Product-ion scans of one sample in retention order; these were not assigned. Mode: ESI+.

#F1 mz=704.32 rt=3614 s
Peak;M/Z;Relative
1;704.3232;100
2;184.0735;27
3;275.1660;5
4;248.0488;5
5;157.0483;5
6;176.1701;4

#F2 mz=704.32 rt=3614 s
Peak;M/Z;Relative
1;392.3851;100
2;184.0754;25
3;686.7201;25
4;313.3792;23
5;563.6537;21
6;685.9306;19
7;687.7650;8
8;644.8549;6
9;643.7831;6
10;364.3839;4
11;365.2688;3
12;605.5543;3
13;475.4901;3

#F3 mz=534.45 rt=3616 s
Peak;M/Z;Relative
1;516.6078;100
2;517.5139;19
3;476.6705;17
4;498.5519;10
5;515.9041;10
6;478.4649;8
7;324.3391;7
8;474.6557;7
9;506.6667;6
10;499.5486;5
11;462.5343;5
12;492.5573;5
13;393.2192;5
14;502.5086;4
15;123.1570;4
16;282.3377;4
17;137.0914;3
18;310.3674;3
19;366.4213;3
20;352.4348;3

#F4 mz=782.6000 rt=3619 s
Peak;M/Z;Relative
1;641.6323;100
2;391.3477;43
3;392.3135;36
4;390.3459;29
5;393.3204;23
6;764.7244;14
7;394.3241;7
8;723.6935;5
9;763.9091;4

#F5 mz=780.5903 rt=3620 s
Peak;M/Z;Relative
1;390.3140;100
2;392.2848;62
3;391.3575;42
4;389.4252;28
5;762.6317;24
6;639.6243;19
7;364.2967;7
8;417.3906;5

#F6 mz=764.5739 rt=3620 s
Peak;M/Z;Relative
1;102.1277;100
2;184.0737;68
3;185.0773;15
4;186.0787;4

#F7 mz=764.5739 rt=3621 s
Peak;M/Z;Relative
1;579.5486;100
2;184.0157;73
3;185.0265;20
4;721.5528;18
5;623.7106;10
6;294.2929;10
7;186.0451;7
8;639.7198;7
9;746.8467;7
10;663.5837;4
11;292.3292;4
12;640.7481;4
13;378.3496;4
14;293.3435;4
15;729.7229;4
16;404.3733;3

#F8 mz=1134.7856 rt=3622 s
Peak;M/Z;Relative
1;1116.8579;100
2;630.7087;74
3;954.7833;13
4;972.7996;12
5;792.8174;10
6;309.2987;8
7;648.7090;7
8;972.1586;7
9;810.7185;6
10;612.6034;6
11;1117.6669;3

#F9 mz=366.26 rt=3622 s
Peak;M/Z;Relative
1;197.0600;100
2;366.2640;91
3;138.0548;31
4;168.0656;17
5;337.7625;16
6;320.2944;15
7;141.9106;12
8;251.2480;12
9;205.0667;12
10;93.9362;11
11;282.2967;11

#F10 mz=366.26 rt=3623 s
Peak;M/Z;Relative
1;348.3741;100
2;331.4078;42
3;204.1537;26
4;322.3973;21
5;268.3176;20
6;308.8734;20
7;123.0886;19
8;267.2613;18
9;138.1751;13
10;139.0552;12
11;165.1785;11
12;290.1949;11
13;296.2844;10
14;264.2904;10
15;170.1801;10
16;278.3009;10
17;279.1325;10
18;282.3370;9
19;240.2696;9
20;253.0861;9
21;321.2254;9
22;307.1861;7

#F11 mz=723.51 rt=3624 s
Peak;M/Z;Relative
1;706.4622;100
2;664.6011;69
3;705.5444;48
4;373.0508;29
5;667.6304;28
6;371.0821;25
7;663.6877;25
8;184.0872;22
9;576.6091;15
10;339.9982;15
11;452.4345;13
12;451.2926;13
13;599.6919;12
14;372.0947;12
15;608.5113;11
16;349.3696;9
17;625.6212;8
18;575.6199;8
19;423.3307;7
20;552.1737;7
21;425.4392;7
22;185.1357;6

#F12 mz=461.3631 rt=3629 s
Peak;M/Z;Relative
1;289.1356;100
2;303.1452;83
3;141.0985;76
4;155.1319;62
5;307.2336;46
6;85.1211;39
7;321.2801;36
8;443.5030;23
9;149.1097;12
10;166.9025;8
11;83.1116;8
12;444.3268;6
13;123.1223;4
14;405.2589;4

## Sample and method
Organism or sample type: Homo sapiens
Instrument: LTQ Orbitrap Velos
Material: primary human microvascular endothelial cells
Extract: MPLEx chloroform phase (lipids)
Method: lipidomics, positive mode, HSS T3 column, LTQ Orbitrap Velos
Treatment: mock infection
Time: 36 h
Dataset: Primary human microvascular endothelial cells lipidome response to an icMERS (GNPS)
